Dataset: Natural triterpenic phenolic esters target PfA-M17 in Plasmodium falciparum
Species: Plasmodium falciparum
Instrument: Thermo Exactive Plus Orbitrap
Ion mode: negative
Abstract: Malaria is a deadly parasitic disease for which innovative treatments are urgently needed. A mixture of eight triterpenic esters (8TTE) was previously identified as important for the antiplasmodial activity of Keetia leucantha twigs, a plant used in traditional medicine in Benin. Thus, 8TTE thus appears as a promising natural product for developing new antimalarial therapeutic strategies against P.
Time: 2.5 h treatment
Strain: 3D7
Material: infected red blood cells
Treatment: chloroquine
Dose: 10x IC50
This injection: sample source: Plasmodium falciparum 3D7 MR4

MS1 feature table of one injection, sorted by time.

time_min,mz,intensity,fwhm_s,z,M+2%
18.07,452.312,6.9e5,4,-,-
18.09,275.186,6.4e5,7,-,-
18.10,495.343,2.9e6,4,1,-
18.10,284.150,7.8e5,6,-,-
18.11,507.342,5.7e6,4,1,5
18.11,439.317,2.7e6,4,1,-
18.11,434.301,2.3e6,6,1,-
18.11,301.176,7.6e5,4,-,-
18.11,288.172,6.4e5,7,-,-
18.12,469.290,2.0e6,7,1,-
18.12,310.165,1.1e6,5,1,-
18.12,483.306,9.2e5,10,1,-
18.12,331.172,7.8e5,10,-,-
18.12,386.254,6.1e5,13,-,-
18.12,472.290,5.9e5,4,-,-
18.13,525.353,3.1e6,8,1,-
18.13,308.147,1.5e6,8,-,-
18.13,262.121,1.1e6,7,1,31
18.13,459.306,8.1e5,10,1,-
18.13,539.332,7.4e5,11,-,-
18.13,522.353,6.3e5,10,1,-
18.14,465.295,7.9e5,5,1,-
18.14,474.325,7.2e5,15,1,-
18.14,556.358,5.7e5,8,-,-
18.15,475.277,3.4e6,6,1,4
18.15,499.301,2.2e6,8,1,-
18.15,253.191,1.5e6,7,1,-
18.15,527.368,1.4e6,6,1,-
18.15,480.343,1.0e6,6,1,-
18.15,513.353,8.4e5,20,-,-
18.15,497.322,6.6e5,8,1,-
18.15,413.356,6.0e5,6,-,-
18.16,454.326,8.6e5,8,1,-
18.16,467.311,4.6e6,6,1,4
18.16,400.233,7.0e5,10,1,-
18.17,511.410,5.0e6,6,1,5
18.17,473.322,3.2e6,14,-,-
18.17,300.181,3.0e6,7,1,-
18.17,395.290,2.4e6,7,1,-
18.17,287.196,2.2e6,7,1,-
18.17,332.169,1.8e6,11,1,-
18.17,540.364,1.7e6,8,1,-
18.17,443.312,1.6e6,5,1,-
18.17,424.090,1.1e6,9,-,-
18.17,261.170,1.1e6,7,1,-
18.17,457.317,9.1e5,8,-,-
18.17,484.189,6.4e5,6,1,-
18.17,485.286,6.3e5,5,1,-
18.18,569.524,3.0e6,5,1,6
18.18,484.338,1.8e6,8,1,-
18.18,256.227,9.0e5,6,1,-
18.18,524.341,6.9e5,8,1,-
18.20,471.306,3.2e6,6,1,4
18.20,345.279,2.5e6,7,1,-
18.20,284.268,1.1e6,4,1,-
18.21,317.207,4.0e6,6,1,-
18.21,529.348,3.9e6,5,1,6
18.21,470.322,1.5e6,10,1,-
18.21,365.243,7.2e5,6,1,-
18.21,542.452,6.2e5,5,1,-
18.21,441.296,5.8e5,30,-,-
18.21,491.348,5.7e5,5,1,-
18.22,523.337,2.4e6,8,-,-
18.22,282.243,1.6e6,5,1,-
18.22,362.217,9.7e5,6,1,-
18.22,493.363,8.5e5,5,1,-
18.22,409.306,7.4e5,7,1,-
18.22,555.327,6.2e5,5,1,-
18.23,326.213,8.5e5,5,1,-
18.23,509.431,5.9e5,4,1,-
18.23,596.463,5.8e5,8,1,-
18.24,303.192,1.3e6,7,-,-
18.24,453.441,6.5e5,8,-,-
18.25,284.187,3.4e6,10,1,-
18.25,255.171,2.1e6,7,1,-
18.25,369.311,1.3e6,8,1,-
18.25,593.379,1.0e6,4,1,-
18.25,512.369,5.7e5,11,-,-
18.28,499.447,1.2e6,6,1,-
18.28,457.400,8.7e5,6,1,-
18.28,411.322,6.2e5,8,1,-
18.29,441.332,3.8e6,5,1,-
18.29,497.358,1.1e6,11,1,-
18.29,529.421,7.0e5,9,1,-
18.30,284.223,5.1e6,7,1,-
18.30,304.175,4.8e6,6,1,5
18.30,485.358,1.5e6,4,1,-
18.30,527.441,1.3e6,7,1,-
18.30,328.285,1.0e6,6,1,-
18.30,475.353,9.3e5,5,1,-
18.30,481.363,7.9e5,6,1,-
18.30,513.389,5.9e5,8,1,-
18.31,471.343,2.6e6,5,1,-
18.31,457.364,2.3e6,3,1,-
18.31,286.238,1.3e6,7,1,-
18.31,260.150,1.2e6,10,-,-
18.31,425.338,1.0e6,6,1,-
18.31,304.192,6.7e5,6,-,-
18.31,468.343,1.6e6,7,1,-
18.31,368.316,1.4e6,4,1,-
